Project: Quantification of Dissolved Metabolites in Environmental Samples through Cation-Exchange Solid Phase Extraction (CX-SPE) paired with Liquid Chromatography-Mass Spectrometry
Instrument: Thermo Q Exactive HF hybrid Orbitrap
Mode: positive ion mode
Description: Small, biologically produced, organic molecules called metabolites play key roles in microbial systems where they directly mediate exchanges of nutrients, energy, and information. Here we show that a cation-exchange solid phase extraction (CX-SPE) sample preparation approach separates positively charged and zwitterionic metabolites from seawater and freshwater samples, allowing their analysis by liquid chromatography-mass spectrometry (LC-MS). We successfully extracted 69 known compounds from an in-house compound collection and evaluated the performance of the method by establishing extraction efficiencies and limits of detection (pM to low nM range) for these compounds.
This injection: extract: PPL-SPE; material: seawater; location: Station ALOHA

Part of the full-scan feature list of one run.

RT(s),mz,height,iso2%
106,130.123,1.1e5,-
106,395.217,1.0e5,-
106,220.133,9.7e4,-
106,179.107,9.1e4,-
106,312.181,9.1e4,-
106,504.338,8.9e4,-
106,174.149,8.2e4,-
106,241.144,8.1e4,-
106,237.170,8.0e4,-
106,369.201,7.9e4,-
106,481.260,7.8e4,-
106,268.176,7.7e4,-
106,352.176,7.4e4,-
106,237.112,7.3e4,-
106,251.128,7.2e4,-
106,339.192,7.0e4,-
106,402.235,7.0e4,-
106,351.180,6.6e4,-
106,341.207,6.6e4,-
106,258.170,6.5e4,-
106,423.212,6.2e4,-
106,396.238,5.7e4,-
106,384.238,5.7e4,-
106,408.201,5.7e4,-
106,428.228,5.6e4,-
106,548.328,5.4e4,-
106,323.149,5.4e4,-
106,512.266,5.2e4,-
106,113.091,4.8e4,-
107,183.102,1.3e5,-
107,298.222,1.1e5,-
107,109.102,1.1e5,-
107,208.133,1.0e5,-
107,196.133,9.2e4,-
107,621.380,8.0e4,-
107,149.117,8.0e4,-
107,355.186,7.9e4,-
107,409.233,7.4e4,-
107,338.196,7.3e4,-
107,137.096,7.2e4,-
107,230.248,6.9e4,-
107,312.202,6.7e4,-
107,394.222,6.6e4,-
107,321.170,6.6e4,-
107,310.165,6.5e4,-
107,440.228,6.0e4,-
107,338.160,5.7e4,-
107,335.149,5.3e4,-
107,360.202,5.3e4,-
107,288.290,5.2e4,-
107,364.212,4.7e4,-
107,292.036,4.7e4,-
107,148.087,4.6e4,-
108,466.243,1.7e5,33
108,368.207,1.2e5,-
108,289.123,9.6e4,-
108,148.112,9.3e4,-
108,180.138,7.9e4,-
108,424.233,7.9e4,-
108,187.127,7.7e4,-
108,228.160,7.2e4,-
108,221.117,6.2e4,-
108,281.139,6.0e4,-
108,407.218,5.7e4,-
108,296.150,5.5e4,-
108,267.180,4.6e4,-
108,151.075,4.5e4,-
109,254.196,1.4e5,-
109,95.025,1.4e5,-
109,172.133,1.0e5,-
109,135.097,9.0e4,-
109,459.281,8.6e4,-
109,460.312,8.4e4,-
109,367.186,8.4e4,-
109,290.269,7.1e4,-
109,318.191,6.9e4,-
109,154.123,6.8e4,-
109,155.107,6.5e4,-
109,402.213,6.3e4,-
109,412.233,6.2e4,-
109,279.159,6.2e4,-
109,343.186,6.0e4,-
109,295.154,5.8e4,-
109,304.212,5.8e4,-
109,179.064,5.5e4,-
109,341.171,5.1e4,-
109,206.118,4.9e4,-
109,267.159,4.9e4,-
110,415.255,1.5e5,-
110,416.285,1.0e5,-
110,117.091,1.0e5,-
110,406.185,9.7e4,-
110,482.225,9.7e4,-
110,103.076,9.4e4,-
110,302.196,9.3e4,-
110,429.279,7.1e4,-
110,168.066,5.6e4,-
110,374.218,5.5e4,-
110,358.223,5.3e4,-
110,160.097,5.2e4,-
110,139.123,4.7e4,-
111,154.159,8.5e4,-
111,381.202,7.8e4,-
111,370.223,7.4e4,-
111,260.113,6.0e4,-
111,139.075,5.9e4,-
111,265.165,5.3e4,-
112,135.102,1.6e5,-
112,212.165,1.5e5,-
112,210.170,1.3e5,-
112,179.082,8.3e4,-
112,327.192,5.6e4,-
112,123.117,5.0e4,-
112,215.128,4.8e4,-
113,577.355,1.6e5,-
113,422.216,1.5e5,-
113,314.181,1.4e5,-
113,245.096,1.1e5,-
113,230.175,7.8e4,-
113,223.154,6.9e4,-
113,288.157,6.5e4,-
113,282.030,5.4e4,-
113,353.171,5.3e4,-
114,372.259,1.7e5,-
114,182.139,1.5e5,-
114,313.176,1.4e5,-
114,516.302,1.4e5,-
114,134.090,1.2e5,-
114,378.189,1.2e5,-
114,213.094,1.1e5,-
114,166.123,8.4e4,-
114,560.327,8.1e4,-
114,134.097,7.0e4,-
114,456.027,6.7e4,-
114,140.107,5.8e4,-
114,156.081,5.4e4,-
114,122.060,5.2e4,-
114,311.160,5.0e4,-
114,234.113,4.7e4,-
115,239.139,1.5e5,-
115,193.134,1.2e5,-
115,167.118,1.1e5,-
115,508.323,6.6e4,-
115,301.191,5.8e4,-
115,93.045,5.5e4,-
115,213.112,4.7e4,-
115,249.160,4.4e4,-
115,341.104,6.9e4,-
115,84.064,6.5e4,-
115,65.027,5.9e4,-
115,383.182,4.6e4,-
116,362.158,8.5e4,-
116,235.144,6.0e4,-
116,292.014,5.3e4,-
116,385.197,5.1e4,-
116,64.017,5.1e4,-
116,98.097,4.9e4,-
117,94.066,1.4e5,-
117,120.081,7.9e4,-
117,163.123,7.9e4,-
117,288.181,7.5e4,-
117,223.977,5.6e4,-
117,225.112,5.5e4,-
118,235.118,1.4e5,-
118,270.155,9.4e4,-
118,253.128,8.6e4,-
118,201.112,7.7e4,-
118,143.107,7.4e4,-
118,343.296,6.5e4,-
118,301.176,6.4e4,-
118,397.974,5.7e4,-
118,329.171,5.6e4,-
118,207.018,5.6e4,-
118,113.060,4.6e4,-
118,118.123,4.6e4,-
118,336.326,4.3e4,-
119,246.170,9.5e4,-
119,298.185,8.5e4,-
119,432.242,7.6e4,-
119,298.156,7.0e4,-
119,125.096,5.9e4,-
119,126.066,5.3e4,-
119,334.164,4.9e4,-
120,123.092,1.2e5,-
120,267.144,9.5e4,-
120,185.117,6.3e4,-
120,161.038,5.8e4,-
120,390.212,5.8e4,-
120,176.107,5.1e4,-
120,222.149,5.0e4,-
120,440.228,4.8e4,-
120,386.238,4.5e4,-
121,191.118,6.4e4,-
121,312.202,5.4e4,-
121,292.139,4.9e4,-
122,153.102,1.3e5,-
122,261.131,8.4e4,-
122,69.045,8.0e4,-
122,318.168,6.6e4,-
122,196.170,5.9e4,-
122,476.329,5.9e4,-
122,221.139,5.9e4,-
122,174.092,5.5e4,-
122,327.155,5.4e4,-
122,287.160,5.4e4,-
122,273.110,4.8e4,-
123,297.202,1.0e5,-
123,396.223,6.8e4,-
123,651.392,6.7e4,-
123,148.076,4.7e4,-
124,216.159,7.8e4,-
124,624.381,7.3e4,-
124,564.322,5.2e4,-
124,163.098,5.0e4,-
124,113.091,4.4e4,-
124,158.081,4.1e4,-
125,179.118,1.2e5,-
125,580.354,1.2e5,-
125,198.149,1.1e5,-
125,197.092,1.1e5,-
125,165.091,1.0e5,-
125,226.128,9.2e4,-
125,274.165,8.3e4,-
125,430.265,7.3e4,-
125,117.103,6.2e4,-
125,404.250,6.0e4,-
125,146.097,4.8e4,-
125,366.212,4.2e4,-
126,254.160,1.3e5,-
126,181.133,1.2e5,-
126,401.250,1.0e5,-
126,385.208,7.6e4,-
126,354.212,6.8e4,-
126,147.092,4.5e4,-
127,352.197,1.3e5,-
127,563.339,1.2e5,-
127,357.212,1.1e5,-
127,96.081,1.0e5,-
127,298.176,9.9e4,-
127,504.302,8.5e4,-
127,188.074,8.4e4,-
127,607.365,8.3e4,-
127,546.312,7.2e4,-
127,121.076,6.6e4,-
127,211.097,6.2e4,-
127,566.339,6.1e4,-
127,251.991,5.4e4,-
127,136.039,5.3e4,-
127,227.139,5.2e4,-
127,91.051,4.1e4,-
127,348.202,4.0e4,-
128,536.328,1.6e5,-
128,310.045,9.1e4,-
128,162.091,8.4e4,-
128,152.082,5.4e4,-
128,99.045,5.2e4,-
128,93.045,5.0e4,-
128,157.097,1.2e5,-
128,72.045,1.2e5,-
128,253.176,9.0e4,-
128,129.102,8.4e4,-
129,165.102,1.3e5,-
129,177.102,1.1e5,-
129,310.186,9.3e4,-
129,520.297,9.0e4,-
129,287.124,7.4e4,-
129,370.963,6.2e4,-
130,138.103,5.6e4,-
131,492.302,1.7e5,-
131,519.313,1.2e5,-
131,222.124,9.3e4,-
131,502.286,8.3e4,-
131,522.312,7.9e4,-
132,386.239,1.6e5,-
132,416.250,1.2e5,-
132,137.071,1.1e5,-
133,265.155,1.7e5,-
133,184.097,1.7e5,-
133,434.260,1.7e5,-
133,112.076,1.6e5,-
133,136.076,1.6e5,-
133,372.223,1.6e5,-
133,257.150,1.5e5,-
133,249.158,1.5e5,-
133,169.086,1.4e5,-
133,221.129,1.3e5,-
133,232.155,1.3e5,-
133,316.197,1.2e5,-
133,187.097,1.2e5,-
133,292.175,1.1e5,-
133,410.216,1.1e5,-
133,245.138,1.1e5,-
133,426.212,1.0e5,-
133,140.082,1.0e5,-
133,158.118,9.7e4,-
133,111.081,7.8e4,-
133,288.181,7.0e4,-
134,237.123,1.7e5,-
134,265.118,1.7e5,-
134,266.139,1.7e5,-
134,267.134,1.7e5,-
134,140.034,1.7e5,-
134,404.250,1.7e5,-
134,218.103,1.7e5,-
134,208.097,1.7e5,-
134,249.124,1.7e5,-
134,209.129,1.7e5,-
134,344.192,1.7e5,-
134,220.118,1.6e5,-
134,202.108,1.6e5,-
134,224.092,1.6e5,-
134,330.155,1.6e5,-
134,123.081,1.6e5,-
134,272.197,1.6e5,-
134,280.176,1.6e5,-
134,384.202,1.6e5,-
134,458.260,1.6e5,-
134,167.082,1.6e5,-
134,368.170,1.6e5,-
134,260.150,1.6e5,-
134,344.171,1.6e5,-
134,299.160,1.6e5,-
134,386.181,1.5e5,-
134,325.140,1.5e5,-
134,328.176,1.5e5,-
134,258.134,1.5e5,-
134,398.181,1.5e5,-
134,358.187,1.5e5,-
134,220.097,1.5e5,-
134,294.154,1.5e5,-
134,414.212,1.5e5,-
134,211.108,1.5e5,-
134,342.155,1.5e5,-
134,207.113,1.5e5,-
134,182.081,1.5e5,-
134,372.202,1.5e5,-
134,235.108,1.5e5,-
134,312.145,1.5e5,-
134,326.160,1.5e5,-
134,109.065,1.4e5,-
134,264.123,1.4e5,-
134,282.134,1.4e5,-
134,251.139,1.4e5,-
134,354.155,1.4e5,-
134,400.197,1.4e5,-
134,294.134,1.4e5,-
134,95.086,1.4e5,-
134,307.129,1.4e5,-
134,95.050,1.4e5,-
134,246.134,1.4e5,-
134,302.160,1.4e5,-
134,356.207,1.4e5,-
134,268.118,1.4e5,-
134,412.196,1.3e5,-
134,155.070,1.3e5,-
134,332.171,1.3e5,-
134,266.160,1.3e5,-
134,125.060,1.3e5,-
134,346.186,1.3e5,-
134,475.286,1.3e5,-
134,278.160,1.3e5,-
134,372.165,1.3e5,-
134,105.070,1.3e5,-
134,300.144,1.3e5,-
134,296.150,1.3e5,-
134,340.176,1.3e5,-
134,160.097,1.2e5,-
134,360.166,1.2e5,-
134,328.150,1.2e5,-
134,140.071,1.2e5,-
134,396.201,1.2e5,-
134,271.129,1.2e5,-
134,277.119,1.2e5,-
134,214.107,1.2e5,-
134,304.139,1.2e5,-
134,290.160,1.2e5,-
134,442.207,1.2e5,-
134,330.192,1.2e5,-
134,97.065,1.2e5,-
134,286.129,1.2e5,-
134,148.087,1.2e5,-
134,295.165,1.2e5,-
134,321.145,1.2e5,-
134,250.144,1.2e5,-
134,178.086,1.2e5,-
134,184.133,1.2e5,-
134,288.144,1.2e5,-
134,193.098,1.2e5,-
134,170.081,1.2e5,-
134,360.224,1.2e5,-
134,384.165,1.1e5,-
134,284.150,1.1e5,-
134,382.186,1.1e5,-
134,256.118,1.1e5,-
134,155.107,1.1e5,-
134,324.145,1.1e5,-
134,328.139,1.1e5,-
134,119.086,1.1e5,-
134,310.129,1.1e5,-
134,388.197,1.1e5,-
